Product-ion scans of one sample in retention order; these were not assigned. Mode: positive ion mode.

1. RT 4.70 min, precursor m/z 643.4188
# mass/charge abundance
1 85.065 113
2 103.075 147
3 175.109 120
4 212.129 177
5 220.109 110
6 262.213 147
7 291.227 170
8 295.107 117
9 322.832 127
10 365.134 110
11 377.208 137
12 388.285 107
13 414.302 120
14 431.268 107
15 433.962 110
16 448.266 130
17 484.268 110
18 485.313 107
19 515.317 113
20 522.720 177
21 548.032 110
22 555.557 127
23 599.506 117
24 608.410 127
25 640.301 117
26 640.411 233
27 641.742 193
28 643.414 1000

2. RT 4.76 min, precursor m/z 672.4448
# mass/charge abundance
1 89.062 304
2 133.092 278
3 140.088 243
4 145.124 226
5 147.093 226
6 161.114 296
7 191.127 1000
8 193.133 209
9 217.187 252
10 219.157 261
11 255.114 278
12 279.189 330
13 336.803 200
14 346.786 252
15 371.155 287
16 396.254 226
17 411.368 270
18 417.266 243
19 475.295 278
20 482.206 200
21 525.657 209
22 529.361 261
23 553.673 330
24 605.727 243
25 609.939 226
26 621.392 278
27 630.340 226
28 643.956 304

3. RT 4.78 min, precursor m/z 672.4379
# mass/charge abundance
1 87.042 85
2 158.094 90
3 160.138 88
4 180.105 90
5 181.125 85
6 184.084 88
7 206.896 88
8 211.021 82
9 237.138 108
10 269.080 77
11 295.697 98
12 315.129 98
13 317.180 85
14 324.124 72
15 359.185 82
16 434.239 77
17 457.964 77
18 465.740 77
19 517.654 77
20 548.596 88
21 553.157 77
22 557.960 82
23 578.159 121
24 621.368 129
25 628.967 98
26 643.160 80
27 646.231 77
28 672.440 1000

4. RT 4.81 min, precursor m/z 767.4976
# mass/charge abundance
1 131.105 103
2 147.105 120
3 161.117 112
4 163.138 103
5 176.123 80
6 194.123 86
7 208.134 149
8 254.828 86
9 289.165 83
10 331.232 109
11 403.008 97
12 463.017 75
13 463.308 106
14 465.142 123
15 479.253 132
16 489.262 69
17 519.276 80
18 528.765 86
19 571.484 95
20 583.019 75
21 602.641 92
22 612.028 115
23 634.790 69
24 706.223 83
25 718.243 117
26 721.465 72
27 726.023 115
28 767.493 1000

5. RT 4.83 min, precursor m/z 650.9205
# mass/charge abundance
1 101.093 170
2 103.072 188
3 156.993 184
4 159.141 403
5 171.116 188
6 175.155 152
7 205.149 359
8 215.136 179
9 259.175 152
10 296.022 157
11 302.686 251
12 371.191 148
13 386.153 143
14 409.012 166
15 429.167 135
16 456.891 148
17 498.332 135
18 511.376 179
19 540.864 238
20 553.023 220
21 584.362 193
22 596.417 148
23 603.430 184
24 607.326 170
25 623.032 139
26 647.445 143
27 648.415 143
28 650.923 1000

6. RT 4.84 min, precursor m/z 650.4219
# mass/charge abundance
1 77.004 98
2 104.081 65
3 148.104 88
4 159.124 78
5 184.071 78
6 231.164 163
7 258.136 85
8 279.010 75
9 330.991 128
10 341.249 63
11 351.150 65
12 373.182 70
13 410.295 98
14 434.988 73
15 447.198 108
16 506.612 70
17 512.156 83
18 512.250 68
19 543.377 70
20 573.194 103
21 604.341 78
22 607.310 108
23 609.339 88
24 631.404 116
25 646.726 88
26 647.441 161
27 647.664 113
28 650.418 1000

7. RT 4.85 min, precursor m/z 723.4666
# mass/charge abundance
1 80.947 78
2 103.079 73
3 144.101 71
4 144.939 69
5 167.073 87
6 191.125 60
7 222.168 103
8 266.186 115
9 277.208 73
10 313.265 80
11 373.187 140
12 387.220 62
13 424.759 62
14 477.211 60
15 480.818 60
16 518.670 62
17 519.738 60
18 522.129 85
19 540.435 83
20 552.990 83
21 592.248 112
22 593.051 76
23 635.542 67
24 637.589 67
25 652.615 78
26 685.476 108
27 686.646 89
28 723.472 1000

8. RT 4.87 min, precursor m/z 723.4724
# mass/charge abundance
1 89.058 62
2 119.018 58
3 133.092 90
4 176.140 70
5 177.112 75
6 189.151 68
7 213.164 70
8 244.096 90
9 274.157 107
10 275.102 83
11 311.290 58
12 320.880 58
13 334.774 68
14 334.897 73
15 362.283 66
16 478.720 83
17 513.873 70
18 525.814 64
19 609.382 83
20 612.040 68
21 673.992 79
22 679.056 64
23 689.481 62
24 692.898 60
25 720.479 79
26 721.429 77
27 721.499 92
28 723.470 1000

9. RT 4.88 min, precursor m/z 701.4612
# mass/charge abundance
1 144.113 122
2 145.958 80
3 161.147 106
4 191.139 154
5 241.177 125
6 345.233 90
7 369.283 84
8 372.893 93
9 423.297 87
10 434.396 93
11 470.135 106
12 493.292 87
13 510.288 106
14 520.295 122
15 523.372 93
16 523.987 84
17 556.357 148
18 557.151 84
19 595.903 96
20 644.011 338
21 645.014 80
22 657.023 106
23 657.412 96
24 698.986 103
25 699.069 164
26 699.444 135
27 699.952 132
28 701.457 1000

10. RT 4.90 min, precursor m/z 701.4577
# mass/charge abundance
1 99.079 66
2 157.084 60
3 159.117 70
4 203.058 83
5 203.170 52
6 225.114 66
7 284.108 97
8 323.854 86
9 333.204 54
10 372.400 70
11 432.714 62
12 443.150 58
13 447.269 52
14 469.076 68
15 503.158 52
16 531.633 60
17 558.804 87
18 576.774 76
19 613.432 50
20 635.900 76
21 644.015 209
22 646.133 62
23 671.415 50
24 698.351 66
25 698.770 62
26 699.476 125
27 699.780 74
28 701.457 1000

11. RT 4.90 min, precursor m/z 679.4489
# mass/charge abundance
1 119.956 810
2 125.085 603
3 173.156 587
4 179.122 730
5 184.071 1000
6 189.148 397
7 245.143 826
8 247.216 587
9 321.243 429
10 326.049 381
11 337.224 445
12 351.262 397
13 353.288 587
14 400.246 445
15 448.842 460
16 450.171 397
17 481.006 429
18 485.367 714
19 545.395 397
20 579.217 508
21 596.651 508
22 599.387 413
23 618.320 476
24 660.397 555
25 661.569 555
26 676.379 492
27 677.219 476
28 677.444 635

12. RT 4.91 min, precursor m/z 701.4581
# mass/charge abundance
1 101.096 61
2 134.087 69
3 216.113 67
4 254.092 61
5 346.021 88
6 351.064 84
7 364.843 65
8 381.275 67
9 393.104 59
10 417.237 63
11 423.732 65
12 430.064 92
13 442.360 69
14 468.842 63
15 522.747 88
16 530.365 61
17 532.693 69
18 542.717 71
19 566.179 61
20 581.002 67
21 606.740 57
22 613.020 69
23 644.001 92
24 645.004 65
25 666.796 61
26 698.983 65
27 699.786 82
28 701.459 1000

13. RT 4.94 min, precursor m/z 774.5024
# mass/charge abundance
1 80.924 245
2 173.156 167
3 191.068 167
4 203.125 132
5 263.240 181
6 274.189 191
7 298.198 157
8 347.240 157
9 359.226 123
10 366.097 132
11 392.798 176
12 394.862 127
13 415.298 186
14 417.334 191
15 419.272 206
16 458.675 176
17 472.754 162
18 562.277 250
19 574.884 142
20 584.401 157
21 599.602 186
22 612.906 127
23 618.638 172
24 630.129 211
25 645.344 167
26 746.963 147
27 755.254 176
28 774.499 1000

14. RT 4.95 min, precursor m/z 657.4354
# mass/charge abundance
1 101.096 1000
2 178.110 655
3 201.133 787
4 235.080 672
5 237.157 639
6 245.067 443
7 251.170 541
8 311.928 475
9 320.133 443
10 349.234 524
11 353.163 590
12 370.204 492
13 440.260 426
14 459.292 475
15 465.821 606
16 524.171 475
17 531.407 639
18 561.866 541
19 577.259 508
20 616.201 426
21 636.044 492
22 639.453 492
23 642.507 492
24 648.377 787
25 648.407 771
26 655.324 475
27 655.421 771
28 655.762 492

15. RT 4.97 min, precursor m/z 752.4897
# mass/charge abundance
1 101.096 78
2 115.111 193
3 187.130 59
4 195.129 112
5 204.163 98
6 303.014 81
7 364.738 117
8 369.156 56
9 384.003 59
10 391.880 63
11 395.270 73
12 401.250 66
13 403.266 93
14 431.269 66
15 438.710 56
16 462.990 61
17 472.249 61
18 539.443 61
19 545.996 71
20 585.038 83
21 602.624 71
22 634.995 59
23 639.155 85
24 671.782 59
25 701.673 68
26 716.879 63
27 750.020 59
28 752.487 1000

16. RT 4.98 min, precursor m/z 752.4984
# mass/charge abundance
1 117.091 142
2 145.086 80
3 152.115 159
4 159.140 85
5 223.140 99
6 231.100 85
7 262.835 94
8 295.711 114
9 363.296 80
10 367.854 88
11 377.291 156
12 465.687 94
13 517.286 82
14 572.861 94
15 591.303 97
16 594.335 88
17 612.984 91
18 628.035 111
19 640.715 111
20 660.635 122
21 687.762 94
22 699.123 94
23 748.878 102
24 749.374 91
25 750.009 94
26 750.427 82
27 750.512 165
28 752.489 1000

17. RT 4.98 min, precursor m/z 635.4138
# mass/charge abundance
1 115.114 99
2 131.111 115
3 133.086 96
4 147.103 93
5 159.138 258
6 177.101 93
7 184.074 109
8 203.081 99
9 245.156 102
10 266.215 124
11 273.077 121
12 285.130 152
13 304.920 96
14 314.660 112
15 315.151 127
16 331.196 106
17 333.016 118
18 339.253 102
19 358.745 115
20 369.243 174
21 385.260 99
22 473.783 102
23 492.278 96
24 572.371 102
25 597.278 99
26 613.446 93
27 633.462 205
28 635.415 1000

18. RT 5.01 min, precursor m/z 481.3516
# mass/charge abundance
1 121.104 67
2 157.102 65
3 163.114 61
4 171.957 61
5 172.978 60
6 198.883 70
7 203.054 69
8 209.135 70
9 260.819 54
10 269.253 60
11 305.260 67
12 307.266 128
13 308.269 61
14 309.211 67
15 339.254 371
16 339.827 60
17 357.161 63
18 370.322 60
19 405.326 89
20 420.357 78
21 423.332 69
22 425.026 56
23 427.371 94
24 429.337 96
25 478.444 87
26 479.046 63
27 479.353 175
28 481.353 1000

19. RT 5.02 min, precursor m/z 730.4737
# mass/charge abundance
1 131.107 122
2 163.141 127
3 174.157 143
4 178.111 143
5 208.138 167
6 288.869 147
7 322.881 114
8 325.201 122
9 377.215 118
10 396.856 131
11 414.186 196
12 423.274 155
13 426.130 122
14 504.407 180
15 518.588 224
16 529.265 151
17 548.925 122
18 560.674 122
19 598.557 127
20 603.106 167
21 611.876 159
22 639.284 110
23 643.156 122
24 668.506 106
25 686.552 135
26 726.496 131
27 728.148 122
28 730.480 1000

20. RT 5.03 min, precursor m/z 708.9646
# mass/charge abundance
1 133.088 183
2 147.102 109
3 159.127 124
4 191.129 120
5 205.079 139
6 212.157 221
7 242.860 131
8 254.944 127
9 273.975 101
10 327.162 142
11 335.142 176
12 357.145 124
13 363.899 116
14 427.212 142
15 456.916 142
16 458.337 120
17 473.125 101
18 540.802 157
19 543.627 109
20 547.795 101
21 579.338 120
22 590.071 150
23 592.321 112
24 617.126 142
25 657.535 131
26 705.383 135
27 706.500 131
28 708.968 1000

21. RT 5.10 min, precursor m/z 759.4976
# mass/charge abundance
1 117.091 118
2 147.102 128
3 184.083 149
4 224.811 125
5 267.135 111
6 270.923 128
7 319.934 128
8 401.260 146
9 411.032 122
10 434.315 115
11 445.316 125
12 497.305 118
13 520.235 115
14 527.948 128
15 545.255 108
16 657.156 104
17 693.017 111
18 695.076 115
19 696.047 191
20 704.395 115
21 722.940 132
22 727.564 149
23 738.136 125
24 752.562 108
25 755.612 125
26 757.029 132
27 757.514 135
28 759.491 1000

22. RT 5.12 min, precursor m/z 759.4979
# mass/charge abundance
1 87.064 125
2 133.088 148
3 140.081 108
4 172.109 118
5 184.076 164
6 191.126 203
7 195.132 115
8 319.246 111
9 332.168 82
10 341.239 128
11 350.812 98
12 361.272 95
13 422.032 89
14 424.739 148
15 454.015 118
16 469.895 89
17 551.402 148
18 593.656 92
19 625.204 111
20 663.973 108
21 699.165 89
22 701.114 95
23 702.231 92
24 757.027 118
25 757.170 203
26 757.444 85
27 757.530 121
28 759.498 1000

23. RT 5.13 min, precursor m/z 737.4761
# mass/charge abundance
1 104.075 209
2 131.104 155
3 208.122 273
4 219.166 155
5 219.214 182
6 257.186 127
7 270.889 127
8 274.176 159
9 343.131 127
10 343.210 195
11 387.273 132
12 397.121 250
13 425.290 182
14 431.301 132
15 447.335 150
16 485.806 132
17 593.222 136
18 593.309 146
19 598.546 136
20 624.400 205
21 635.869 168
22 655.243 150
23 662.178 173
24 669.521 164
25 688.621 182
26 734.124 200
27 735.251 132
28 737.483 1000

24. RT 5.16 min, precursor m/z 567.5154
# mass/charge abundance
1 107.102 153
2 179.122 136
3 181.054 106
4 187.152 104
5 209.128 134
6 262.920 95
7 274.092 117
8 282.983 106
9 297.223 98
10 299.261 104
11 299.308 398
12 311.146 177
13 327.331 109
14 329.189 144
15 342.124 95
16 405.376 104
17 467.434 95
18 476.791 106
19 523.419 95
20 526.687 104
21 527.277 199
22 529.830 98
23 549.448 191
24 549.514 163
25 565.057 104
26 565.409 134
27 565.585 169
28 567.519 1000

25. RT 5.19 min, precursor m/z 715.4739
# mass/charge abundance
1 80.949 97
2 133.975 67
3 173.140 85
4 219.166 67
5 281.258 92
6 282.288 100
7 307.125 77
8 314.944 95
9 318.683 80
10 330.976 90
11 353.261 222
12 378.829 125
13 385.134 70
14 385.175 90
15 403.234 67
16 416.770 82
17 425.022 87
18 457.318 120
19 461.548 80
20 559.286 82
21 592.411 67
22 633.167 70
23 660.399 70
24 677.986 67
25 693.996 87
26 712.086 75
27 712.426 120
28 715.468 1000

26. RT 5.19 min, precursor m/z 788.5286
# mass/charge abundance
1 131.107 579
2 145.132 491
3 173.119 526
4 184.058 474
5 190.901 491
6 208.140 544
7 216.921 509
8 263.239 421
9 293.065 474
10 307.210 474
11 349.947 649
12 350.139 597
13 361.272 562
14 371.167 632
15 425.064 842
16 478.226 439
17 511.328 526
18 562.355 562
19 567.987 754
20 585.374 544
21 716.481 509
22 723.440 474
23 730.276 526
24 740.906 474
25 747.151 509
26 785.630 754
27 786.025 509
28 786.592 1000

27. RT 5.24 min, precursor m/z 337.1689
# mass/charge abundance
1 140.984 89
2 156.955 48
3 167.038 88
4 169.014 115
5 170.994 82
6 174.990 99
7 181.056 65
8 185.013 113
9 189.005 231
10 191.000 119
11 195.068 66
12 199.031 118
13 203.016 86
14 205.020 136
15 215.024 74
16 223.099 57
17 224.086 54
18 225.044 189
19 227.040 112
20 233.081 108
21 239.033 77
22 239.052 105
23 240.059 95
24 269.119 61
25 290.979 49
26 331.125 53
27 335.170 56
28 337.169 1000

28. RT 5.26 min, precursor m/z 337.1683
# mass/charge abundance
1 131.001 80
2 153.019 111
3 168.979 66
4 170.995 101
5 172.987 58
6 174.994 59
7 179.037 113
8 184.989 85
9 185.012 97
10 189.007 268
11 191.037 64
12 195.063 57
13 199.027 113
14 203.020 59
15 211.024 62
16 225.038 145
17 226.047 67
18 239.036 88
19 239.058 178
20 240.063 57
21 241.050 85
22 253.073 66
23 277.072 66
24 281.102 64
25 333.135 120
26 335.148 153
27 335.176 90
28 337.167 1000

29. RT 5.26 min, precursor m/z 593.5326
# mass/charge abundance
1 101.101 75
2 111.113 87
3 178.131 99
4 182.122 89
5 189.163 89
6 207.178 75
7 237.156 101
8 245.227 99
9 247.249 75
10 251.171 97
11 279.241 125
12 298.998 91
13 321.133 73
14 329.078 71
15 343.259 83
16 353.289 73
17 391.000 93
18 420.342 91
19 423.203 73
20 489.448 87
21 496.827 73
22 508.326 75
23 538.289 79
24 575.532 266
25 576.527 73
26 590.458 83
27 591.403 147
28 593.536 1000

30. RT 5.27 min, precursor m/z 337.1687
# mass/charge abundance
1 117.959 78
2 142.997 73
3 156.981 68
4 158.999 82
5 170.994 177
6 171.033 100
7 174.969 66
8 174.988 66
9 175.147 66
10 179.018 73
11 185.012 235
12 189.003 112
13 191.003 75
14 196.169 68
15 197.065 68
16 199.028 167
17 203.023 92
18 207.067 109
19 209.078 85
20 223.097 73
21 225.040 313
22 227.038 126
23 229.033 126
24 239.058 160
25 243.050 83
26 258.863 68
27 335.157 298
28 337.167 1000

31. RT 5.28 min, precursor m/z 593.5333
# mass/charge abundance
1 90.976 83
2 101.093 111
3 223.809 97
4 245.228 78
5 247.156 90
6 279.233 109
7 280.241 130
8 285.099 121
9 299.161 85
10 317.252 102
11 325.792 81
12 339.171 133
13 373.228 78
14 403.210 81
15 437.370 100
16 445.280 100
17 462.285 78
18 546.335 83
19 549.331 90
20 551.329 85
21 557.434 85
22 572.424 100
23 575.449 81
24 575.529 220
25 576.417 109
26 576.527 111
27 591.446 223
28 593.527 1000

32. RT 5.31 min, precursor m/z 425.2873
# mass/charge abundance
1 95.084 104
2 130.965 114
3 133.101 97
4 171.107 97
5 205.003 101
6 223.169 148
7 242.895 117
8 243.057 121
9 243.218 94
10 245.940 101
11 257.192 87
12 265.216 87
13 281.230 124
14 333.830 148
15 343.809 91
16 363.327 84
17 368.235 154
18 369.329 87
19 376.976 101
20 377.346 94
21 387.253 101
22 387.336 131
23 401.336 117
24 403.807 144
25 405.339 164
26 407.349 121
27 423.386 117
28 425.283 1000

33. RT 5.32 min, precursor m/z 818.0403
# mass/charge abundance
1 95.085 245
2 117.118 239
3 157.127 276
4 184.073 227
5 229.034 184
6 261.203 159
7 279.235 319
8 303.020 245
9 303.079 166
10 455.813 147
11 462.313 172
12 486.225 153
13 492.849 159
14 494.756 159
15 503.737 184
16 511.253 184
17 573.243 196
18 573.882 196
19 593.375 178
20 627.322 159
21 654.270 153
22 685.290 215
23 778.015 166
24 814.504 209
25 815.057 313
26 815.561 227
27 816.074 245
28 818.036 1000

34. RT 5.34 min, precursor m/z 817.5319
# mass/charge abundance
1 80.949 492
2 172.110 582
3 184.074 1000
4 274.187 582
5 292.119 403
6 317.288 492
7 334.995 448
8 337.950 522
9 341.212 627
10 342.017 448
11 353.270 612
12 355.072 388
13 424.774 477
14 435.222 582
15 468.885 403
16 553.256 433
17 576.376 537
18 580.237 388
19 616.316 492
20 629.438 388
21 631.014 418
22 664.216 507
23 667.388 403
24 694.561 448
25 706.267 418
26 741.147 477
27 754.908 492
28 793.011 418

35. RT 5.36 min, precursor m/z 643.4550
# mass/charge abundance
1 80.947 99
2 101.094 112
3 103.063 143
4 153.057 115
5 183.965 99
6 185.013 109
7 222.154 205
8 243.214 118
9 263.242 155
10 271.251 96
11 279.228 102
12 295.200 115
13 337.105 109
14 370.973 143
15 416.846 124
16 463.112 137
17 489.308 102
18 524.341 140
19 587.040 165
20 601.368 121
21 603.390 118
22 604.457 143
23 606.393 124
24 614.225 99
25 631.590 102
26 640.410 137
27 641.424 143
28 643.452 1000

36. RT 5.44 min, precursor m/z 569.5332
# mass/charge abundance
1 101.097 17
2 147.080 17
3 179.143 20
4 199.034 31
5 200.140 22
6 213.054 18
7 231.124 18
8 239.237 18
9 251.200 17
10 297.173 19
11 299.243 28
12 300.319 21
13 317.255 61
14 337.206 18
15 379.267 17
16 422.286 18
17 492.238 18
18 513.283 19
19 522.151 22
20 526.305 26
21 527.313 23
22 534.179 18
23 549.436 26
24 551.517 60
25 566.391 32
26 566.562 17
27 567.398 75
28 569.533 1000

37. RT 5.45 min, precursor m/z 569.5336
# mass/charge abundance
1 111.079 23
2 141.090 46
3 151.150 23
4 207.181 29
5 221.063 17
6 239.183 18
7 279.235 23
8 289.077 19
9 311.316 22
10 317.256 18
11 337.167 19
12 357.361 18
13 375.363 34
14 376.369 19
15 395.376 17
16 487.167 18
17 512.297 32
18 517.329 17
19 525.306 17
20 526.306 23
21 527.307 21
22 533.132 17
23 535.350 17
24 551.523 25
25 552.533 40
26 566.454 20
27 567.402 25
28 569.532 1000

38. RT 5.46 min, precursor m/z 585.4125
# mass/charge abundance
1 103.073 102
2 119.067 97
3 123.041 82
4 133.090 100
5 141.057 84
6 146.911 82
7 147.105 120
8 184.887 110
9 235.206 95
10 239.175 105
11 245.049 84
12 251.176 120
13 253.214 113
14 295.146 97
15 315.190 82
16 329.208 105
17 339.243 82
18 361.232 1000
19 362.241 394
20 393.837 82
21 444.242 82
22 454.291 97
23 455.173 84
24 485.443 90
25 503.264 143
26 583.175 97
27 583.296 194
28 585.408 905

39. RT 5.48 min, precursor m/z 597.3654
# mass/charge abundance
1 170.138 67
2 170.999 73
3 192.128 75
4 257.048 70
5 277.216 68
6 279.238 72
7 325.220 72
8 354.172 75
9 371.196 75
10 373.189 229
11 374.187 89
12 388.195 72
13 389.182 167
14 391.201 1000
15 392.199 215
16 393.196 253
17 394.197 118
18 421.314 77
19 427.158 87
20 558.447 73
21 559.478 125
22 560.221 68
23 561.355 75
24 576.475 96
25 577.531 94
26 595.369 287
27 595.550 552
28 597.370 147

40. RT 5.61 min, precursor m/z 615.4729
# mass/charge abundance
1 81.070 56
2 127.111 55
3 245.222 65
4 255.233 50
5 278.715 56
6 283.260 56
7 284.815 77
8 295.085 67
9 308.212 68
10 317.226 60
11 319.696 63
12 325.131 79
13 335.221 94
14 337.230 154
15 339.251 75
16 364.939 53
17 375.148 63
18 381.284 50
19 383.155 70
20 473.368 73
21 533.316 56
22 577.367 55
23 580.346 70
24 612.401 99
25 613.372 55
26 613.443 219
27 613.493 62
28 615.466 1000

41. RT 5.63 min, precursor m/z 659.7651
# mass/charge abundance
1 131.975 107
2 190.900 127
3 206.147 91
4 222.156 143
5 279.080 101
6 311.165 137
7 317.187 98
8 321.224 117
9 342.756 121
10 353.263 143
11 381.291 215
12 385.190 134
13 426.260 117
14 437.195 163
15 441.271 127
16 543.291 121
17 545.367 91
18 589.369 104
19 595.361 130
20 595.680 114
21 619.486 212
22 620.463 150
23 621.344 104
24 656.092 98
25 656.401 107
26 657.455 127
27 658.171 104
28 659.762 1000

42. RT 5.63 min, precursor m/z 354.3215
# mass/charge abundance
1 77.007 108
2 80.938 43
3 90.044 42
4 113.080 53
5 115.963 59
6 117.073 55
7 121.070 76
8 121.101 69
9 125.059 55
10 131.089 49
11 132.082 40
12 146.106 51
13 149.095 57
14 185.008 53
15 191.064 47
16 241.198 83
17 257.073 62
18 273.237 47
19 295.284 53
20 313.218 49
21 313.297 142
22 314.258 48
23 314.298 128
24 331.303 1000
25 332.306 219
26 349.310 148
27 350.311 46
28 354.320 450

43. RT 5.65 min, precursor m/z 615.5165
# mass/charge abundance
1 85.065 267
2 109.102 198
3 113.070 233
4 167.140 372
5 173.996 233
6 201.177 209
7 245.223 273
8 255.103 192
9 281.248 750
10 284.142 203
11 299.257 808
12 300.254 238
13 325.087 198
14 328.201 215
15 335.226 471
16 336.203 203
17 337.226 651
18 338.242 285
19 339.249 1000
20 417.342 256
21 433.111 221
22 547.118 203
23 551.564 267
24 561.280 203
25 575.124 221
26 575.334 296
27 577.346 262
28 613.431 442

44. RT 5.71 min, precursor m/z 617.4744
# mass/charge abundance
1 212.910 30
2 229.922 18
3 248.915 21
4 263.965 20
5 269.938 37
6 270.940 23
7 281.242 28
8 292.924 26
9 309.948 18
10 312.936 19
11 335.217 34
12 337.181 19
13 337.236 57
14 339.251 84
15 352.949 19
16 393.977 40
17 395.965 18
18 475.344 19
19 477.989 42
20 479.269 26
21 520.635 19
22 540.005 75
23 558.012 23
24 614.424 34
25 615.349 25
26 615.459 869
27 615.742 17
28 617.474 1000

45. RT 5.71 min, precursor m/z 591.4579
# mass/charge abundance
1 175.145 111
2 185.114 76
3 191.177 63
4 203.126 70
5 223.169 73
6 263.236 66
7 265.213 120
8 279.235 157
9 305.247 94
10 311.223 109
11 337.232 63
12 339.251 196
13 340.263 59
14 389.349 93
15 391.365 93
16 403.355 169
17 404.363 57
18 463.345 77
19 539.434 75
20 557.454 117
21 558.456 53
22 559.474 382
23 575.465 229
24 576.471 72
25 577.485 211
26 588.554 83
27 589.439 156
28 591.460 1000

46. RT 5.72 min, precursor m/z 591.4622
# mass/charge abundance
1 161.137 59
2 169.123 115
3 185.118 107
4 188.904 46
5 193.157 50
6 263.240 83
7 279.237 111
8 295.236 70
9 297.230 93
10 299.262 73
11 305.251 81
12 311.222 88
13 339.250 505
14 375.371 87
15 393.387 95
16 403.355 118
17 435.356 113
18 451.339 67
19 557.461 129
20 558.456 154
21 559.474 155
22 575.467 219
23 576.468 49
24 577.463 75
25 589.385 58
26 589.440 172
27 589.541 83
28 591.459 1000

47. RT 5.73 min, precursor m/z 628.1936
# mass/charge abundance
1 121.016 63
2 144.000 56
3 167.057 65
4 207.033 55
5 209.007 82
6 223.065 375
7 225.045 73
8 281.054 156
9 285.005 140
10 297.087 144
11 341.032 60
12 355.072 1000
13 356.074 180
14 358.068 82
15 359.035 109
16 371.103 679
17 372.105 85
18 372.174 67
19 373.100 274
20 389.119 73
21 391.192 133
22 399.255 56
23 430.090 85
24 441.299 55
25 445.118 66
26 447.119 67
27 624.667 65
28 625.034 77

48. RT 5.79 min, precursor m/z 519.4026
# mass/charge abundance
1 120.013 31
2 165.165 25
3 190.900 23
4 219.148 26
5 237.145 43
6 239.162 864
7 240.165 81
8 241.170 27
9 257.172 50
10 280.190 35
11 285.221 22
12 293.204 35
13 295.218 23
14 303.229 202
15 304.238 34
16 321.248 27
17 377.266 32
18 441.131 36
19 466.374 22
20 469.423 22
21 486.395 27
22 496.169 23
23 504.410 22
24 505.426 24
25 516.280 24
26 517.328 40
27 517.392 97
28 519.403 1000

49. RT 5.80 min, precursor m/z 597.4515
# mass/charge abundance
1 139.112 63
2 203.128 65
3 245.226 42
4 263.241 84
5 277.222 63
6 279.232 121
7 281.245 81
8 391.361 131
9 401.338 44
10 403.358 45
11 405.377 109
12 417.330 50
13 421.368 59
14 435.345 123
15 436.347 70
16 445.366 57
17 449.360 44
18 559.473 217
19 560.471 86
20 561.496 61
21 577.479 272
22 578.484 173
23 579.504 117
24 594.419 85
25 594.464 70
26 594.509 46
27 595.432 196
28 597.448 1000

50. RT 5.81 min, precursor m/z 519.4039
# mass/charge abundance
1 129.991 31
2 133.097 35
3 151.152 31
4 168.150 34
5 180.882 32
6 185.016 33
7 193.162 40
8 201.162 39
9 237.147 38
10 239.163 796
11 240.166 102
12 241.166 39
13 241.963 36
14 257.175 45
15 263.238 32
16 289.285 33
17 303.230 99
18 331.295 37
19 377.262 41
20 398.062 36
21 405.364 39
22 445.404 41
23 469.375 32
24 503.413 36
25 505.436 40
26 517.357 57
27 517.403 37
28 519.400 1000

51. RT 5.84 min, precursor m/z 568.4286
# mass/charge abundance
1 119.085 122
2 121.105 87
3 139.109 94
4 145.099 145
5 159.120 73
6 171.115 113
7 175.149 161
8 184.125 81
9 187.149 74
10 195.116 79
11 197.131 73
12 201.165 78
13 211.144 121
14 213.162 74
15 231.171 83
16 279.230 78
17 281.245 104
18 282.276 102
19 328.339 79
20 338.269 155
21 476.372 168
22 477.377 101
23 551.454 117
24 565.377 116
25 565.449 120
26 566.446 91
27 566.569 82
28 568.428 1000

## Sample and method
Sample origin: Homo sapiens
Acquired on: maXis
Preparation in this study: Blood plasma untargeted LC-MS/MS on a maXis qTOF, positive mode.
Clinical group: before antibiotics
Time: 480 min after dosing
Method: LC-MS/MS positive mode maXis
Treatment: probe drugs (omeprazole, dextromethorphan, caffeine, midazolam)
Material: blood plasma
Title: INN - Drug Metabolism Blood
Tags: blood, human, mass spectrometry, metabolomics, untargeted, drug metabolism
